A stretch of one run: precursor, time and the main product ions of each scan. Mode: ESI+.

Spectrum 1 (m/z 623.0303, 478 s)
ProductMz:
393.9703; 413.9747; 415.9737; 455.9857; 475.9957; 477.9895; 540.0054; 541.0098; 558.0205; 623.0325
RA:
228; 90; 125; 207; 173; 479; 982; 106; 298; 999

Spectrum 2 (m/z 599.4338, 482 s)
ProductMz:
209.0772; 319.1936; 320.1944; 325.2065; 337.2036; 338.2066; 339.2094; 355.2146; 356.2213
RA:
13; 449; 70; 22; 999; 194; 36; 135; 35

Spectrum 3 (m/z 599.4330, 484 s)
ProductMz:
184.0723; 283.1189; 319.1931; 320.1909; 337.2039; 338.2045; 339.2294; 355.2155; 356.2136; 403.1703
RA:
25; 28; 330; 59; 999; 237; 27; 120; 55; 27

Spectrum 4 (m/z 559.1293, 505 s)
ProductMz:
223.0668; 225.0620; 301.2128; 357.0793; 358.0701; 559.1310
RA:
36; 48; 132; 51; 34; 999

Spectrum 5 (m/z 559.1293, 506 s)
ProductMz:
73.0446; 91.0551; 223.0632; 225.0585; 283.0533; 301.0588; 355.0742; 356.0713; 357.0670; 559.1313
RA:
25; 20; 38; 68; 21; 40; 26; 24; 106; 999

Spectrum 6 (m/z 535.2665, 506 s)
ProductMz:
73.0447; 223.0610; 281.0493; 285.0067; 299.0581; 300.0553; 355.0691; 447.2226; 507.2729; 535.2694
RA:
177; 214; 146; 394; 133; 133; 553; 133; 178; 999

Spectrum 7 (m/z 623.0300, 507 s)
ProductMz:
351.9582; 393.9703; 415.9718; 455.9879; 475.9966; 477.9893; 540.0045; 541.0049; 558.0187; 623.0309
RA:
84; 165; 82; 161; 131; 294; 680; 101; 280; 999

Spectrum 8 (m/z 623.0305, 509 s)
ProductMz:
393.9658; 413.9784; 415.9725; 455.9840; 475.9948; 477.9909; 540.0064; 541.0103; 558.0163; 623.0302
RA:
174; 135; 125; 137; 133; 301; 872; 146; 276; 999

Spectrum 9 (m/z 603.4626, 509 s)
ProductMz:
140.0686; 197.0789; 295.1544; 321.2088; 322.2157; 339.2184; 340.2235; 357.2280; 358.2288; 601.4364
RA:
41; 87; 41; 408; 85; 999; 177; 413; 110; 39

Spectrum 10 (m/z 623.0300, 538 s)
ProductMz:
393.9713; 413.9808; 455.9870; 475.9901; 477.9877; 540.0078; 558.0161; 620.4081; 620.9102; 623.0317
RA:
181; 130; 252; 188; 407; 956; 306; 73; 98; 999

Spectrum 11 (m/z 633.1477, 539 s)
ProductMz:
224.0599; 225.0622; 285.0133; 286.1395; 299.0642; 355.0628; 356.0735; 357.0691; 371.0999; 633.1501
RA:
22; 18; 17; 17; 15; 18; 48; 37; 33; 999

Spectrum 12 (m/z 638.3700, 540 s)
ProductMz:
635.0488; 635.1511; 636.1485
RA:
40; 999; 647

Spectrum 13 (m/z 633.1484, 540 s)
ProductMz:
73.0468; 223.0603; 225.0416; 225.0610; 227.0399; 266.9965; 281.0522; 301.0598; 357.0668; 633.1508
RA:
18; 35; 15; 18; 16; 18; 18; 18; 37; 999

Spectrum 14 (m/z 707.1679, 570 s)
ProductMz:
73.0443; 223.0615; 224.0697; 285.0099; 355.0630; 356.0698; 357.0703; 360.0244; 371.1001; 707.1702
RA:
17; 29; 17; 21; 25; 26; 64; 16; 14; 999

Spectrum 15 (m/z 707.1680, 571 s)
ProductMz:
223.0622; 225.0645; 299.0637; 355.0696; 356.0695; 357.0677; 358.0642; 371.0976; 431.0843; 707.1699
RA:
27; 14; 19; 38; 18; 22; 13; 18; 26; 999

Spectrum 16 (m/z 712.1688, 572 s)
ProductMz:
284.8097; 327.0118; 352.8084; 708.1725; 709.1665; 710.1695; 712.1600
RA:
30; 28; 44; 207; 999; 656; 108

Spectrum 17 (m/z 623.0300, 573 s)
ProductMz:
289.9396; 393.9699; 413.9780; 415.9719; 455.9883; 475.9955; 477.9880; 540.0046; 558.0175; 623.0315
RA:
99; 154; 117; 152; 129; 157; 327; 959; 216; 999

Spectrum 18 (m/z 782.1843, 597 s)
ProductMz:
299.0637; 342.7736; 352.8070; 557.0676; 782.1863
RA:
56; 66; 48; 52; 999

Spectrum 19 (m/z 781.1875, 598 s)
ProductMz:
299.0585; 301.0627; 355.0678; 356.0708; 357.0663; 359.0256; 371.0977; 372.0977; 373.0975; 781.1890
RA:
52; 32; 61; 65; 51; 26; 32; 43; 38; 999

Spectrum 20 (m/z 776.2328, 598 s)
ProductMz:
223.0616; 281.0492; 297.0812; 299.0605; 355.0692; 356.0675; 357.0730; 359.0264; 371.0984; 429.0836
RA:
212; 209; 169; 366; 999; 282; 284; 342; 409; 262

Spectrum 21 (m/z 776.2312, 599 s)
ProductMz:
223.0628; 281.0494; 297.0797; 299.0609; 301.0624; 355.0686; 356.0681; 357.0673; 371.1010; 429.0858
RA:
253; 204; 165; 400; 169; 999; 330; 293; 366; 302

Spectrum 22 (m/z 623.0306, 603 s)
ProductMz:
393.9660; 413.9780; 415.9729; 455.9857; 475.9900; 477.9894; 540.0058; 541.0088; 558.0128; 623.0336
RA:
143; 86; 116; 205; 128; 296; 829; 105; 317; 999

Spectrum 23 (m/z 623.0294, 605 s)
ProductMz:
393.9700; 413.9772; 415.9672; 455.9864; 475.9927; 477.9889; 540.0042; 541.0090; 558.0125; 623.0326
RA:
132; 130; 86; 158; 162; 323; 908; 118; 220; 999

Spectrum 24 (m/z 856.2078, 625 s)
ProductMz:
223.0627; 299.0591; 355.0678; 356.0691; 357.0675; 371.0994; 372.0980; 373.0975; 431.0886; 856.2096
RA:
155; 173; 438; 352; 412; 249; 200; 288; 167; 999

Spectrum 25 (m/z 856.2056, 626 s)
ProductMz:
355.0690; 356.0696; 357.0667; 359.0290; 361.0238; 371.0999; 372.1042; 373.1031; 431.0901; 856.2065
RA:
413; 250; 411; 153; 157; 256; 152; 234; 168; 999

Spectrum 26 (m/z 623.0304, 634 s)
ProductMz:
351.9604; 393.9700; 413.9772; 455.9852; 475.9961; 477.9898; 540.0067; 541.0001; 558.0156; 623.0318
RA:
111; 220; 237; 156; 184; 279; 999; 174; 355; 975

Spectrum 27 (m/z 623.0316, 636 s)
ProductMz:
289.9437; 393.9704; 415.9716; 455.9863; 475.9914; 477.9895; 540.0076; 541.0038; 558.0168; 623.0329
RA:
65; 79; 95; 154; 146; 281; 850; 80; 172; 999

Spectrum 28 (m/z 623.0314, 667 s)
ProductMz:
90.9738; 125.9883; 158.9633; 235.1307; 318.9991; 393.9816; 475.9945; 478.9935; 540.0044; 623.0327
RA:
250; 144; 258; 126; 161; 202; 157; 151; 989; 999

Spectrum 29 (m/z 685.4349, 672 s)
ProductMz:
90.9740; 158.9633; 216.9217; 226.9494; 252.8761; 327.1334; 381.1824; 519.2540; 683.6327; 685.4349
RA:
6; 10; 10; 11; 7; 5; 5; 5; 8; 999

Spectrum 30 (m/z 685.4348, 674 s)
ProductMz:
685.4365
RA:
999

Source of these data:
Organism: Homo sapiens
Instrument: maXis
Preparation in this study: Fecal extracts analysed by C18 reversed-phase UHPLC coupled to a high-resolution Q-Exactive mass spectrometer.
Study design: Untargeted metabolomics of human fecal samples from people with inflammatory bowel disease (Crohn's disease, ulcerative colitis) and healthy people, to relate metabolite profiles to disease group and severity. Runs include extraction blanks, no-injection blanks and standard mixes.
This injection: clinical group: Crohn's disease; material: feces
Project: IBD Severity Part 2 Human Samples
Repository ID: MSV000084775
